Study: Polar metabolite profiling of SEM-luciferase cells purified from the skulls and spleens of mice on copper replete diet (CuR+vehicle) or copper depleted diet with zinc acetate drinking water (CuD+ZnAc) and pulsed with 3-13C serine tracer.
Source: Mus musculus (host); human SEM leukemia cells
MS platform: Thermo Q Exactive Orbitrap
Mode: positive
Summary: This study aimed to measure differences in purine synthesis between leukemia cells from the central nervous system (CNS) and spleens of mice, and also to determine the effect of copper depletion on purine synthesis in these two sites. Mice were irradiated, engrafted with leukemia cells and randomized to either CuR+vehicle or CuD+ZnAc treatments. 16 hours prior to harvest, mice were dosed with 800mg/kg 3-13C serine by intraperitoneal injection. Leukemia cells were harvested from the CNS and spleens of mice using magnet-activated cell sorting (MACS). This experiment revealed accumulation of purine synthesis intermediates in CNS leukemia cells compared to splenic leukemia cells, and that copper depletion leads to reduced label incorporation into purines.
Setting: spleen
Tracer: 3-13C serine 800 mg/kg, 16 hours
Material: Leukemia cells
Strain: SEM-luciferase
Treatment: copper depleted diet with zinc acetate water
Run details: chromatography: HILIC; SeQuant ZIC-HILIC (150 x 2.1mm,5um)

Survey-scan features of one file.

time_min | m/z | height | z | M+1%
15.34 | 121.039 | 7.0e4 | - | -
15.34 | 227.125 | 5.4e4 | - | -
15.34 | 195.137 | 5.1e4 | - | -
15.34 | 191.142 | 5.1e4 | - | -
15.36 | 183.101 | 5.7e4 | - | -
15.38 | 512.382 | 5.5e4 | - | -
15.40 | 196.006 | 6.8e4 | - | -
15.42 | 464.345 | 9.0e4 | - | -
15.50 | 432.363 | 1.3e5 | - | -
15.50 | 240.118 | 6.5e4 | - | -
15.50 | 333.286 | 5.6e4 | - | -
15.50 | 193.122 | 5.2e4 | - | -
15.52 | 145.985 | 6.9e4 | - | -
15.52 | 122.006 | 6.3e4 | - | -
15.52 | 489.332 | 5.8e4 | - | -
15.52 | 297.949 | 5.8e4 | - | -
15.53 | 262.136 | 7.5e4 | - | -
15.53 | 226.068 | 6.6e4 | - | -
15.53 | 165.050 | 6.1e4 | - | -
15.53 | 224.161 | 5.9e4 | - | -
15.53 | 246.164 | 5.5e4 | - | -
15.55 | 208.131 | 7.3e4 | - | -
15.55 | 196.133 | 7.3e4 | - | -
15.55 | 308.058 | 5.7e4 | - | -
15.55 | 178.086 | 5.7e4 | - | -
15.55 | 188.091 | 5.3e4 | - | -
15.57 | 119.085 | 2.5e5 | - | -
15.57 | 167.106 | 6.1e4 | - | -
15.57 | 506.224 | 6.0e4 | - | -
15.57 | 243.053 | 5.3e4 | - | -
15.59 | 230.171 | 1.3e5 | - | -
15.59 | 302.221 | 7.4e4 | - | -
15.59 | 288.244 | 6.6e4 | - | -
15.59 | 171.076 | 6.2e4 | - | -
15.59 | 201.167 | 5.9e4 | - | -
15.59 | 358.279 | 5.2e4 | - | -
15.61 | 710.045 | 1.1e5 | - | -
15.61 | 300.205 | 7.8e4 | - | -
15.61 | 254.205 | 7.3e4 | - | -
15.61 | 158.044 | 5.7e4 | - | -
15.61 | 254.133 | 5.3e4 | - | -
15.63 | 70.065 | 5.8e4 | - | -
15.63 | 191.142 | 5.2e4 | - | -
15.65 | 262.880 | 7.4e4 | - | -
15.65 | 137.096 | 7.4e4 | - | -
15.65 | 226.104 | 7.3e4 | - | -
15.67 | 234.181 | 6.2e4 | - | -
15.69 | 119.085 | 2.1e5 | - | -
15.69 | 280.181 | 6.9e4 | - | -
15.69 | 437.320 | 6.5e4 | - | -
15.69 | 214.105 | 6.0e4 | - | -
15.71 | 180.174 | 7.4e4 | - | -
15.71 | 147.076 | 5.8e4 | - | -
15.71 | 173.132 | 5.2e4 | - | -
15.73 | 282.123 | 6.9e4 | - | -
15.77 | 226.141 | 6.7e4 | - | -
15.77 | 202.143 | 6.2e4 | - | -
15.77 | 267.076 | 5.2e4 | - | -
15.79 | 710.045 | 7.9e4 | - | -
15.79 | 182.117 | 6.5e4 | - | -
15.79 | 196.006 | 5.7e4 | - | -
15.79 | 709.483 | 5.4e4 | - | -
15.79 | 150.091 | 5.2e4 | - | -
15.81 | 184.096 | 8.3e4 | - | -
15.81 | 384.291 | 7.4e4 | - | -
15.81 | 136.075 | 6.8e4 | - | -
15.81 | 708.453 | 6.8e4 | - | -
15.81 | 614.450 | 6.6e4 | - | -
15.81 | 281.165 | 6.2e4 | - | -
15.81 | 282.270 | 6.2e4 | - | -
15.83 | 224.161 | 6.3e4 | - | -
15.83 | 216.083 | 5.9e4 | - | -
15.83 | 207.122 | 5.6e4 | - | -
15.85 | 162.054 | 8.0e4 | - | -
15.85 | 163.147 | 7.9e4 | - | -
15.85 | 88.021 | 7.9e4 | - | -
15.85 | 337.315 | 7.9e4 | - | -
15.85 | 183.964 | 7.2e4 | - | -
15.85 | 183.101 | 7.0e4 | - | -
15.85 | 118.082 | 6.9e4 | - | -
15.85 | 165.113 | 6.4e4 | - | -
15.85 | 421.313 | 6.2e4 | - | -
15.85 | 238.103 | 6.0e4 | - | -
15.87 | 169.133 | 7.4e4 | - | -
15.87 | 137.070 | 7.0e4 | - | -
15.87 | 167.106 | 6.8e4 | - | -
15.87 | 358.184 | 6.2e4 | - | -
15.87 | 83.085 | 5.7e4 | - | -
15.89 | 214.105 | 6.1e4 | - | -
15.91 | 114.127 | 6.5e4 | - | -
15.91 | 752.484 | 6.3e4 | - | -
15.91 | 506.224 | 5.9e4 | - | -
15.91 | 415.189 | 5.6e4 | - | -
15.91 | 138.066 | 5.3e4 | - | -
15.93 | 344.300 | 7.2e4 | - | -
15.95 | 324.276 | 8.6e4 | - | -
15.95 | 229.175 | 8.1e4 | - | -
15.95 | 461.181 | 7.9e4 | - | -
15.95 | 228.155 | 7.8e4 | - | -
15.95 | 202.107 | 7.3e4 | - | -
15.95 | 147.162 | 6.0e4 | - | -
15.95 | 344.191 | 5.3e4 | - | -
15.97 | 274.986 | 7.7e4 | - | -
15.97 | 200.091 | 6.9e4 | - | -
15.97 | 372.219 | 5.7e4 | - | -
15.97 | 196.169 | 5.5e4 | - | -
15.99 | 798.967 | 1.1e5 | - | -
15.99 | 300.205 | 8.0e4 | - | -
15.99 | 236.124 | 6.4e4 | - | -
16.01 | 119.085 | 2.1e5 | - | -
16.01 | 126.066 | 8.5e4 | - | -
16.01 | 238.103 | 7.0e4 | - | -
16.01 | 178.049 | 6.6e4 | - | -
16.01 | 164.070 | 6.3e4 | - | -
16.01 | 170.153 | 6.3e4 | - | -
16.03 | 139.075 | 6.4e4 | - | -
16.05 | 258.199 | 8.2e4 | - | -
16.05 | 297.231 | 6.3e4 | - | -
16.05 | 193.122 | 6.0e4 | - | -
16.06 | 370.313 | 8.5e4 | - | -
16.06 | 245.217 | 6.8e4 | - | -
16.06 | 295.215 | 5.4e4 | - | -
16.06 | 100.039 | 5.1e4 | - | -
16.06 | 142.049 | 5.1e4 | - | -
16.08 | 245.188 | 1.6e5 | - | -
16.08 | 172.115 | 7.2e4 | - | -
16.08 | 234.181 | 6.5e4 | - | -
16.08 | 316.198 | 5.9e4 | - | -
16.10 | 436.317 | 2.0e5 | - | -
16.10 | 270.108 | 7.0e4 | - | -
16.10 | 191.052 | 6.3e4 | - | -
16.10 | 254.102 | 6.2e4 | - | -
16.10 | 89.079 | 5.8e4 | - | -
16.12 | 431.359 | 4.6e5 | - | -
16.12 | 296.034 | 3.0e5 | - | -
16.12 | 383.380 | 2.5e5 | - | -
16.12 | 339.248 | 2.0e5 | - | -
16.12 | 330.250 | 1.3e5 | - | -
16.12 | 256.221 | 1.3e5 | - | -
16.12 | 399.373 | 1.2e5 | - | -
16.12 | 350.289 | 8.5e4 | - | -
16.12 | 272.214 | 8.1e4 | - | -
16.12 | 268.147 | 7.9e4 | - | -
16.12 | 356.263 | 7.4e4 | - | -
16.12 | 242.134 | 7.0e4 | - | -
16.12 | 147.080 | 6.8e4 | - | -
16.12 | 282.270 | 6.3e4 | - | -
16.12 | 208.059 | 6.1e4 | - | -
16.12 | 196.169 | 5.9e4 | - | -
16.14 | 217.188 | 1.1e5 | - | -
16.14 | 224.089 | 7.7e4 | - | -
16.14 | 284.213 | 7.2e4 | - | -
16.14 | 288.244 | 6.7e4 | - | -
16.14 | 145.985 | 5.8e4 | - | -
16.16 | 194.080 | 7.8e4 | - | -
16.16 | 468.361 | 5.5e4 | - | -
16.18 | 340.196 | 1.1e5 | - | -
16.18 | 182.117 | 6.1e4 | - | -
16.20 | 710.045 | 1.2e5 | - | -
16.20 | 415.367 | 1.1e5 | - | -
16.20 | 274.249 | 1.0e5 | - | -
16.20 | 238.085 | 9.7e4 | - | -
16.20 | 397.357 | 9.4e4 | - | -
16.20 | 325.207 | 8.8e4 | - | -
16.20 | 202.143 | 8.5e4 | - | -
16.20 | 256.257 | 7.3e4 | - | -
16.20 | 121.101 | 6.8e4 | - | -
16.20 | 199.169 | 6.5e4 | - | -
16.20 | 163.147 | 6.5e4 | - | -
16.20 | 184.169 | 5.9e4 | - | -
16.22 | 289.239 | 2.8e5 | - | -
16.22 | 256.148 | 8.3e4 | - | -
16.22 | 310.299 | 7.8e4 | - | -
16.22 | 226.104 | 6.8e4 | - | -
16.22 | 283.069 | 6.7e4 | - | -
16.22 | 118.082 | 6.2e4 | - | -
16.22 | 243.053 | 6.1e4 | - | -
16.22 | 115.086 | 5.7e4 | - | -
16.22 | 247.160 | 5.4e4 | - | -
16.24 | 240.155 | 8.6e4 | - | -
16.24 | 114.127 | 6.9e4 | - | -
16.24 | 123.116 | 6.4e4 | - | -
16.24 | 180.894 | 6.4e4 | - | -
16.24 | 332.266 | 5.9e4 | - | -
16.24 | 340.332 | 5.6e4 | - | -
16.24 | 173.132 | 5.3e4 | - | -
16.26 | 316.271 | 9.3e4 | - | -
16.26 | 375.919 | 7.3e4 | - | -
16.26 | 145.133 | 6.4e4 | - | -
16.26 | 288.244 | 6.3e4 | - | -
16.26 | 150.127 | 6.2e4 | - | -
16.26 | 270.235 | 6.2e4 | - | -
16.26 | 437.320 | 5.9e4 | - | -
16.26 | 254.133 | 5.9e4 | - | -
16.26 | 193.122 | 5.7e4 | - | -
16.26 | 246.164 | 5.2e4 | - | -
16.28 | 324.203 | 3.8e5 | - | -
16.28 | 194.084 | 1.5e5 | - | -
16.28 | 183.137 | 8.7e4 | - | -
16.28 | 283.181 | 8.3e4 | - | -
